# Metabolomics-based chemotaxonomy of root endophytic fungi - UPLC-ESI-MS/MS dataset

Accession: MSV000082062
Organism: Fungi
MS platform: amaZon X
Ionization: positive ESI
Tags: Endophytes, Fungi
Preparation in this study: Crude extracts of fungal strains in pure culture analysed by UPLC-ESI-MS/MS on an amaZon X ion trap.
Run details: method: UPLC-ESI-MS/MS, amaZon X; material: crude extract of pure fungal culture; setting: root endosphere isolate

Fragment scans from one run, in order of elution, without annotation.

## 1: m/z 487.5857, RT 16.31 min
{"data": [[305.1621,999],[315.0462,337],[316.1955,186],[351.1327,195],[367.3091,219],[400.2115,222],[409.3343,248],[409.8968,184],[423.1587,249],[427.2587,229],[429.2856,945],[431.3179,355],[441.1670,554],[442.0776,184],[443.1448,229],[470.4278,224],[471.2093,452],[485.3507,343]]}

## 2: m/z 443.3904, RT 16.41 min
{"data": [[175.0041,228],[185.0473,250],[261.0962,999],[275.0899,250],[301.2589,534],[303.0877,251],[311.2273,565],[355.2126,260],[374.2108,353],[382.3382,249],[385.1987,466],[399.1576,756],[400.2786,299],[424.2164,564],[425.3862,370],[426.3222,247],[427.3328,464],[441.4040,324]]}

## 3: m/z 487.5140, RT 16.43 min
{"data": [[219.0473,185],[264.1462,238],[278.0684,184],[305.1187,999],[313.3254,194],[333.1442,233],[409.2420,206],[414.2592,163],[429.2866,787],[437.3091,262],[440.7850,185],[441.2585,448],[443.2362,250],[444.3055,218],[469.3105,286],[470.3784,565],[471.2529,398],[485.3247,571]]}

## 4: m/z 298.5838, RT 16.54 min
{"data": [[100.9910,427],[225.0218,233],[250.9907,400],[253.1159,367],[256.1758,218],[263.0530,395],[270.1781,999]]}

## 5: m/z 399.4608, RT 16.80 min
{"data": [[147.0608,447],[164.1430,136],[199.0306,390],[217.0599,305],[281.1600,218],[296.3423,112],[299.1210,999],[300.1996,140],[310.2404,113],[311.2497,544],[338.1713,123],[339.1180,133],[341.2718,215],[343.2379,131],[355.1971,247],[379.3278,175],[380.2314,231],[382.2238,146]]}

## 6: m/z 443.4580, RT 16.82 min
{"data": [[133.0890,208],[203.2101,302],[226.9861,199],[261.1201,999],[263.0436,164],[271.1864,342],[301.1922,207],[357.1684,275],[360.0989,180],[385.3312,453],[397.2997,287],[399.1878,579],[400.3687,243],[401.1041,196],[424.3694,324],[426.3994,216],[427.2848,302],[441.3374,387]]}

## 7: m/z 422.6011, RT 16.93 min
{"data": [[120.0695,23],[134.1129,79],[146.9720,29],[148.1064,112],[195.0817,95],[296.2531,24],[321.0599,64],[322.1948,79],[336.2545,999],[337.2732,243],[338.2835,26],[350.2413,80],[351.2059,83],[364.2679,43],[365.2455,35],[376.9940,36],[377.2428,134],[378.1854,40]]}

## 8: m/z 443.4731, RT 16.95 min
{"data": [[189.0983,198],[261.0551,999],[273.0691,226],[301.1539,201],[314.1803,188],[315.0312,186],[323.1698,194],[344.1172,187],[359.0534,167],[371.2189,239],[384.2536,322],[385.2057,442],[397.1834,281],[398.1843,167],[399.1962,226],[423.2546,272],[425.4117,256],[441.2507,479]]}

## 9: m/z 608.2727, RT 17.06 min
{"data": [[250.0667,118],[284.8995,147],[349.2284,135],[355.0140,176],[435.2841,131],[467.4182,121],[476.3079,112],[477.1682,127],[488.9597,164],[494.2041,133],[527.2717,124],[547.1746,119],[561.1265,126],[580.3328,708],[581.3655,402],[589.3719,166],[590.1791,122],[606.3784,999]]}

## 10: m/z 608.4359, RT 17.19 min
{"data": [[354.9691,390],[439.2137,127],[461.2777,118],[463.1816,127],[467.2726,203],[477.2345,137],[481.3709,112],[495.2046,117],[496.2473,120],[549.1907,143],[551.3557,107],[563.3729,218],[564.3098,184],[580.3217,999],[581.1781,317],[589.2050,133],[590.3320,130],[606.4619,354]]}

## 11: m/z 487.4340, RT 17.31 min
{"data": [[189.0732,305],[259.1724,227],[264.0754,349],[305.1053,889],[306.0715,230],[319.1333,255],[426.3973,280],[429.3059,999],[430.3527,215],[431.3301,286],[439.3093,382],[441.3015,317],[443.2282,320],[467.2734,243],[468.3491,235],[469.2610,561],[471.3427,589],[485.3382,691]]}

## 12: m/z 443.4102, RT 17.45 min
{"data": [[191.0263,259],[226.9823,305],[261.0158,999],[306.7730,581],[311.3441,647],[323.2260,517],[357.1345,525],[383.2802,241],[385.1795,551],[397.2838,575],[399.0879,766],[423.2410,380],[424.1868,316],[425.3493,556],[426.4848,407],[427.3878,297],[432.1374,362],[441.3980,455]]}
